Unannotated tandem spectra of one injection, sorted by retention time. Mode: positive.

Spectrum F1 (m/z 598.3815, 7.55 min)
598.381 100
361.186 2
117.098 2
569.381 2
569.877 2
477.265 1
562.369 1
175.139 1
562.872 1
131.075 1
419.229 1
595.452 1
535.313 1
593.346 1
103.046 1
563.372 1
596.456 1
389.252 1
238.120 1
103.082 1
570.384 1
157.129 1
371.241 1
233.178 1
478.271 1
157.108 1
99.086 1

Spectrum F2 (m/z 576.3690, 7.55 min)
576.369 100
117.097 3
547.370 2
540.860 2
375.199 2
175.138 2
540.358 2
433.242 2
547.865 2
549.326 1
491.283 1
131.076 1
157.127 1
317.160 1
103.046 1
313.203 1
371.239 1
99.087 1
541.360 1
548.363 1
137.112 1
161.087 1
115.081 1
473.275 1
233.179 1
285.247 1
389.250 1
133.105 1

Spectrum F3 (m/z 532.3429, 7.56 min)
532.342 100
496.332 43
496.833 29
497.339 8
131.076 7
103.082 2
259.142 2
497.837 2
175.137 1
447.298 1
255.159 1
117.099 1
403.231 1
496.235 1
201.102 1
389.245 1
519.312 1
461.276 1
385.215 1
505.320 1
529.344 1

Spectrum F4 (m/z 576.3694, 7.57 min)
576.368 100
540.361 3
117.098 2
547.369 2
375.202 2
433.247 2
103.046 2
175.137 2
540.859 2
317.160 1
491.283 1
549.319 1
548.370 1
547.869 1
161.086 1
313.202 1
131.076 1
371.242 1
389.252 1
157.127 1
434.243 1
235.212 1
253.217 1
233.182 1
487.332 1
573.342 1

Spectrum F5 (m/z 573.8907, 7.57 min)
547.364 100
117.096 75
549.325 51
540.358 51
433.240 47
103.045 45
175.138 40
547.865 36
375.199 34
233.177 32
540.858 32
572.345 30
157.128 29
491.288 26
87.050 25
317.162 25
255.160 25
313.202 24
253.216 23
131.077 20
389.245 19
434.243 19
115.080 19
331.213 19
176.141 17
99.086 16
89.067 14
109.105 14
186.132 14
429.285 14
447.293 13

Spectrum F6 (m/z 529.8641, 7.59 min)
496.332 100
496.835 39
131.076 20
497.335 13
259.141 6
175.139 5
230.119 5
142.944 4
117.097 4
403.228 4
385.224 4
429.287 3
498.337 3
447.301 3
103.084 3
526.848 3
331.215 3
132.078 2
329.204 2
201.100 2

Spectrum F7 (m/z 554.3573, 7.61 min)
554.357 100
525.352 6
525.862 4
518.342 3
117.096 2
389.218 2
157.128 2
518.843 2
331.177 1
233.179 1
447.255 1
505.297 1
526.359 1
131.076 1
175.139 1
519.355 1
313.208 1
551.347 1
99.087 1
117.061 1
87.050 1

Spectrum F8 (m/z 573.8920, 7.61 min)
117.099 100
540.357 75
540.855 64
547.365 57
175.137 53
299.150 52
103.044 49
547.866 48
317.163 44
433.246 43
371.242 42
99.087 39
375.204 38
491.282 34
549.317 33
235.213 32
157.131 32
89.067 31
389.251 30
548.380 30
541.357 26
313.206 24
131.076 23
572.340 22
376.208 22
447.288 22
253.202 21

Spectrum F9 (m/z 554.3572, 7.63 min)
554.356 100
525.356 5
525.855 3
505.303 2
389.223 2
447.256 2
526.357 2
447.297 2
518.337 1
87.053 1
117.097 1
175.136 1
131.079 1
516.353 1
331.176 1
99.087 1
390.249 1
551.357 1
86.103 1
117.059 1
242.291 1
255.162 1
273.130 1
115.082 1

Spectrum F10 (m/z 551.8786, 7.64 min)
525.356 100
525.860 56
447.258 41
117.097 39
389.219 31
505.309 31
331.178 27
184.080 21
255.163 20
518.851 20
117.063 19
175.141 19
518.339 19
331.208 19
371.247 16
487.327 15
131.076 14
526.361 13

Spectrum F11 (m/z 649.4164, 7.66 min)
649.417 100
613.407 15
131.076 14
613.909 11
335.258 8
614.403 4
117.098 3
189.115 2
103.080 2
175.138 2
103.047 2
647.433 2
614.903 2
133.092 2
335.224 1
336.258 1
646.060 1
403.232 1
87.051 1
645.893 1
288.159 1
233.178 1
371.238 1
389.208 1

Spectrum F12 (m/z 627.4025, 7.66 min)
627.401 100
591.390 14
131.076 13
591.895 9
592.392 5
117.097 2
103.082 2
189.117 2
103.045 1
625.424 1
461.276 1
567.363 1
624.387 1
313.207 1
132.080 1
403.237 1
591.321 1
592.888 1
175.138 1
443.267 1
99.087 1
625.381 1
233.173 1
190.123 1
259.143 1
193.120 1

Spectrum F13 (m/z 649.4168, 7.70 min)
649.415 100
335.258 25
131.077 5
613.405 5
336.261 5
117.096 4
175.137 3
613.898 3
334.250 2
405.215 1
647.409 1
115.082 1
614.413 1
157.114 1
103.082 1
103.045 1
347.166 1
620.419 1
637.378 1
487.321 1
447.300 1
505.329 1
646.423 1
620.916 1
99.087 1
163.106 1
137.114 1
233.174 1
521.292 1
337.264 1
87.051 1
313.203 1
579.348 1
348.296 1

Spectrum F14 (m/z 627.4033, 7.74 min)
627.403 100
117.096 3
361.184 2
477.269 2
598.399 2
419.227 2
535.308 1
103.044 1
175.137 1
131.074 1
598.905 1
335.195 1
593.358 1
157.110 1
317.184 1
591.391 1
313.201 1
389.251 1
99.088 1
447.296 1
186.129 1
233.178 1
594.361 1
303.146 1
487.325 1
147.076 1
115.080 1
505.335 1
87.048 1
81.039 1

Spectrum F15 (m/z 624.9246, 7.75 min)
117.097 100
598.399 75
175.137 66
622.035 53
419.227 52
103.045 48
233.178 46
621.418 45
477.270 35
361.186 35
535.312 34
593.355 34
598.905 33
157.128 33
99.089 30
131.076 28
621.919 27
389.254 24
591.384 24
591.893 23
335.200 22
87.053 21
623.367 21
147.072 20
622.429 17
447.291 16
313.201 16
505.337 15
115.081 15
303.145 15
621.475 14
255.158 14
362.194 14
157.110 13
103.081 13

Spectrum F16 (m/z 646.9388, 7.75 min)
643.429 100
335.258 97
331.223 94
117.098 69
103.045 65
643.931 57
175.137 52
620.418 52
405.213 46
620.922 38
637.381 34
347.171 33
186.130 29
332.229 29
579.333 29
613.911 29
389.251 28
131.076 27
157.129 24
471.385 22
233.177 22
521.295 22
463.252 21
313.204 21
613.405 17
115.081 16
580.336 16
505.345 16
335.192 16
644.436 15
522.298 15
157.110 15
108.092 14

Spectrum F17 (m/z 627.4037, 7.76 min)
627.403 100
598.403 3
117.098 2
361.188 2
103.046 2
175.139 2
535.314 2
593.352 2
598.904 1
477.268 1
591.390 1
419.224 1
303.145 1
313.204 1
599.404 1
233.179 1
389.251 1
335.191 1
157.111 1
255.158 1
591.898 1
447.293 1
371.242 1
331.213 1
420.233 1
317.180 1

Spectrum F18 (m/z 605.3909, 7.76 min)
605.389 100
117.097 3
175.139 3
165.096 2
576.384 2
569.377 2
433.244 2
491.291 1
576.889 1
103.046 1
375.199 1
569.881 1
549.323 1
577.394 1
233.178 1
317.158 1
313.204 1
603.404 1
108.092 1
115.082 1
87.050 1
99.087 1
434.247 1
157.110 1
131.077 1
447.294 1
331.208 1
389.252 1
602.370 1
166.100 1
547.688 1
550.334 1
161.088 1
505.340 1
570.377 1
602.050 1

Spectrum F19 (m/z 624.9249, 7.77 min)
622.028 100
117.097 99
621.417 96
175.138 66
598.398 59
477.267 55
593.350 49
103.045 46
535.311 43
419.229 39
361.186 39
131.077 39
87.051 36
621.925 35
622.419 35
591.391 32
99.087 31
598.902 31
313.204 30
389.258 28
233.177 28
255.157 26
205.113 23
343.176 23
331.213 22
115.081 21
335.192 20
505.333 19
317.178 19
591.893 17
447.296 17
371.245 16
142.940 16
420.229 16
592.395 15
533.305 15

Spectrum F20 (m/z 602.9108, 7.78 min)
576.391 100
117.097 65
175.138 58
99.086 52
375.203 50
491.283 48
549.327 48
569.380 47
103.045 45
576.887 34
599.399 34
233.179 32
433.244 30
313.202 30
389.254 24
376.206 24
157.129 23
569.882 21
505.338 19
331.218 19
601.358 19
87.053 19
115.082 18
317.163 18
429.279 17
161.084 17
291.220 16
447.295 16
165.096 15
176.141 15
434.255 15
179.106 14
157.108 13

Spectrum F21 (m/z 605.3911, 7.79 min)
605.390 100
117.098 4
576.388 3
375.205 2
165.095 2
491.286 2
576.894 2
569.383 2
549.325 2
433.241 2
175.139 1
569.875 1
103.045 1
313.200 1
317.160 1
87.052 1
81.039 1
99.086 1
233.180 1
115.082 1
603.410 1
577.393 1
434.248 1
161.086 1
131.075 1
331.213 1
255.161 1
157.126 1
389.258 1
108.095 1
602.053 1
376.203 1
447.296 1
505.338 1

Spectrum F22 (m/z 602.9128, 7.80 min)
117.098 100
576.387 89
375.201 80
491.292 68
175.139 66
549.320 62
99.086 57
433.245 56
576.891 56
569.378 44
599.402 43
601.403 40
389.257 38
233.177 37
447.297 34
601.380 32
103.047 30
115.083 30
505.335 29
108.093 29
186.132 25
161.087 25
165.100 24
131.079 23
317.164 21
157.130 20
434.250 19
599.912 19
313.195 18
255.159 18
291.222 17
550.335 17

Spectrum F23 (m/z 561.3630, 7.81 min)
561.365 100
525.355 44
525.855 19
558.360 10
131.076 9
526.356 7
558.025 6
201.103 3
559.376 3
558.686 3
559.026 2
526.853 2
189.115 2
223.131 2
103.082 2
117.096 1
175.134 1
447.298 1

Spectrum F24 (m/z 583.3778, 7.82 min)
583.377 100
554.375 5
117.097 3
131.078 3
505.301 2
554.880 2
447.258 2
175.136 2
547.372 2
547.864 2
545.376 1
563.364 1
137.113 1
506.306 1
555.377 1
528.357 1
389.252 1
108.094 1
528.013 1
313.202 1
176.139 1
99.091 1
233.180 1
447.296 1
331.177 1
389.219 1

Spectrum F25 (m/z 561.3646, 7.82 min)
561.365 100
525.351 40
525.857 23
526.356 11
558.359 10
558.027 8
131.076 8
558.693 7
559.374 5
175.138 5
117.098 3
447.295 3
526.857 2
230.125 2
559.023 2
389.252 2
157.130 2
132.080 2

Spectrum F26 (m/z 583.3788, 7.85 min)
583.378 100
554.375 4
554.876 3
175.139 2
117.098 2
447.264 2
389.217 2
563.340 2
505.306 1
99.087 1
117.061 1
313.201 1
115.081 1
555.386 1
131.075 1
331.177 1
448.266 1
547.866 1
331.203 1
371.249 1
521.267 1
547.366 1
528.010 1
175.102 1
429.283 1
252.138 1
555.878 1
140.073 1
255.165 1
545.387 1
233.175 1

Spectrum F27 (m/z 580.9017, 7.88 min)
554.878 100
554.379 92
117.061 84
117.097 77
447.263 70
389.217 52
505.299 50
175.136 48
447.299 44
577.392 43
577.891 36
131.078 36
233.178 33
579.338 33
389.254 32
331.177 31
563.339 29
564.353 25
301.154 25
331.214 24
545.361 24
313.204 22
555.386 22
145.091 21
578.389 21
176.150 20
371.250 20
81.081 20
506.304 18
99.087 18

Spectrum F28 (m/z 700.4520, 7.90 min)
700.452 100
175.137 5
117.098 5
233.179 3
671.445 3
447.294 2
115.080 2
664.439 2
313.201 2
507.280 2
186.129 2
681.405 1
333.155 1
391.196 1
664.952 1
449.234 1
331.213 1
157.128 1
623.361 1
389.253 1
371.241 1
255.162 1
275.109 1
131.077 1
671.949 1
565.319 1
99.087 1
87.052 1
682.410 1
429.285 1
665.439 1
672.451 1

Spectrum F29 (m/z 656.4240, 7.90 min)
656.425 100
620.420 5
117.098 4
131.075 3
175.140 3
620.913 3
627.423 2
621.416 2
233.182 1
419.228 1
653.398 1
103.046 1
596.393 1
627.924 1
157.128 1
291.223 1
115.082 1
313.200 1
99.089 1
186.128 1
303.141 1
81.040 1
176.142 1
331.216 1
371.237 1
375.212 1
108.093 1
361.184 1
654.385 1
654.447 1
596.045 1
477.284 1

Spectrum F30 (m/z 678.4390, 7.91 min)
678.438 100
117.096 5
175.138 3
131.076 2
676.420 2
463.258 2
642.428 2
233.178 2
103.046 2
649.941 1
675.448 1
157.109 1
521.299 1
255.163 1
331.211 1
405.209 1
642.925 1
579.337 1
637.364 1
649.438 1
447.297 1
157.130 1
186.132 1
313.199 1
371.233 1
643.441 1
118.102 1
429.285 1

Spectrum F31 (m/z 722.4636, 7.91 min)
722.465 100
175.138 7
117.098 7
377.182 3
693.469 3
233.180 2
435.226 2
131.077 2
551.309 2
99.087 2
115.082 2
493.269 2
389.253 2
180.093 2
177.115 2
103.046 2
157.110 2
609.351 2
505.336 1
87.048 1
667.398 1
133.092 1
319.144 1
686.944 1
331.207 1
447.297 1
719.494 1
687.454 1
215.157 1
313.200 1
186.128 1
693.954 1
552.309 1
686.435 1
151.072 1

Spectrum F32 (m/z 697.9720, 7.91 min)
694.466 100
117.098 68
175.139 54
694.966 49
681.404 27
233.180 26
99.088 25
103.046 24
186.131 24
565.320 21
693.964 21
391.202 21
389.252 20
207.127 20
449.243 20
157.108 18
131.075 18
507.279 18
371.244 17
115.081 14
331.217 14
87.053 13
695.472 13
623.354 13
671.453 12
333.160 12
235.124 11
664.432 11
672.464 11
157.128 11
447.286 11
234.183 10
158.079 10
671.934 9

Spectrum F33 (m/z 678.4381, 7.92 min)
678.438 100
117.097 5
175.139 3
405.215 2
233.178 2
637.379 2
649.435 2
521.296 2
131.076 2
463.257 2
103.045 1
579.337 1
649.936 1
389.254 1
313.202 1
157.110 1
642.420 1
87.051 1
676.417 1
347.170 1
99.087 1
331.212 1
675.437 1
642.924 1
638.381 1
215.151 1
371.243 1
447.294 1
165.089 1
580.343 1
291.219 1
115.079 1
89.066 1
163.097 1
81.039 1
108.092 1

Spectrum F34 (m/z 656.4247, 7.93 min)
656.424 100
117.097 5
175.138 3
627.422 2
419.226 2
233.177 2
477.269 2
389.254 1
157.126 1
535.313 1
620.417 1
103.046 1
361.185 1
371.244 1
331.214 1
99.087 1
651.393 1
131.075 1
627.924 1
291.217 1
147.069 1
115.082 1
255.167 1
593.354 1
313.203 1
108.093 1
628.427 1
303.145 1
596.398 1
620.909 1
205.113 1
621.408 1

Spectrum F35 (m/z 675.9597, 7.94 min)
117.097 100
672.446 93
175.138 62
505.336 51
637.381 48
672.949 46
649.930 46
233.178 43
103.045 41
579.334 41
521.297 41
157.112 35
463.248 33
649.432 33
131.076 31
673.462 31
186.128 30
347.173 30
313.205 30
642.426 27
405.213 27
108.091 24
87.051 23
642.932 22
115.084 22
447.295 22
163.102 19
133.090 16
429.292 16
176.140 15
249.135 15
191.096 15
371.240 14
291.225 14

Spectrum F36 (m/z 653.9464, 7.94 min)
117.097 100
175.138 93
103.046 65
651.393 62
477.271 55
627.428 53
233.179 47
535.309 46
650.431 42
593.355 39
620.413 38
389.256 35
157.128 34
205.112 34
131.076 33
419.229 33
652.402 32
115.083 31
627.922 31
157.110 30
313.198 29
331.210 28
255.160 27
87.050 26
361.185 24
447.291 22
362.197 21
505.333 21
303.146 20
176.142 20
620.909 19
596.396 18
596.056 18
594.351 18

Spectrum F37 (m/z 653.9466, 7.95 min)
117.096 100
175.138 82
627.419 57
651.393 54
419.230 53
361.188 45
389.255 42
103.045 41
477.264 41
535.307 41
233.179 40
157.126 38
593.353 37
650.432 37
186.129 35
313.202 33
627.932 31
331.211 29
303.145 25
628.426 23
147.070 22
620.411 22
505.338 20
87.053 19
447.292 19
650.935 19
371.245 19
420.228 18
620.924 18
99.086 17
291.225 17
108.093 16
594.349 15
596.385 15
349.262 15
429.284 14

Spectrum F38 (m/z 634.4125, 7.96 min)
634.410 100
117.098 3
175.139 3
605.405 2
607.372 2
433.243 2
491.287 2
313.206 2
549.327 2
447.294 1
598.397 1
389.256 1
157.126 1
233.178 1
353.236 1
131.075 1
375.203 1
99.086 1
186.128 1
331.209 1
631.396 1
605.913 1
103.046 1
108.092 1
255.160 1
87.051 1
81.038 1
161.086 1
429.283 1
314.204 1
115.081 1
157.108 1
632.465 1

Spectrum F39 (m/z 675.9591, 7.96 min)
672.451 100
117.097 69
672.951 39
175.137 37
673.449 26
233.179 25
157.110 23
649.432 22
405.214 21
87.052 20
521.298 20
579.339 19
463.257 19
637.375 19
103.046 18
313.201 17
389.253 16
331.210 15
347.175 15
671.954 13
131.077 13
255.158 13
186.130 13
649.938 12
447.305 12
108.093 11
103.080 11
642.431 11
289.128 9
89.066 8
99.086 8
163.104 8
81.038 8
638.395 8

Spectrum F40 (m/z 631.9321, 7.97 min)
117.097 100
103.046 91
375.200 69
491.286 68
605.407 66
605.913 62
175.138 54
233.178 50
157.127 50
433.245 47
389.255 43
115.082 42
99.087 42
317.162 39
607.367 36
108.091 35
255.161 29
628.416 28
549.327 28
447.295 27
629.442 27
131.078 26
313.202 26
598.399 26
434.246 24
628.898 23
606.409 22
429.281 22
118.101 22
630.387 22
331.214 21
628.928 20
608.374 19

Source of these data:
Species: Mus musculus
MS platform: impact
Extract: 50% methanol
Latitude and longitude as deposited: 32.84 N, 117.26 W
Infection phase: post
Health: Chagas disease (infected)
Time: day 64 post-infection
Method: LC-MS C18 positive ESI, maXis Impact
Material: feces
Treatment: Trypanosoma cruzi infection (CL+Luc)
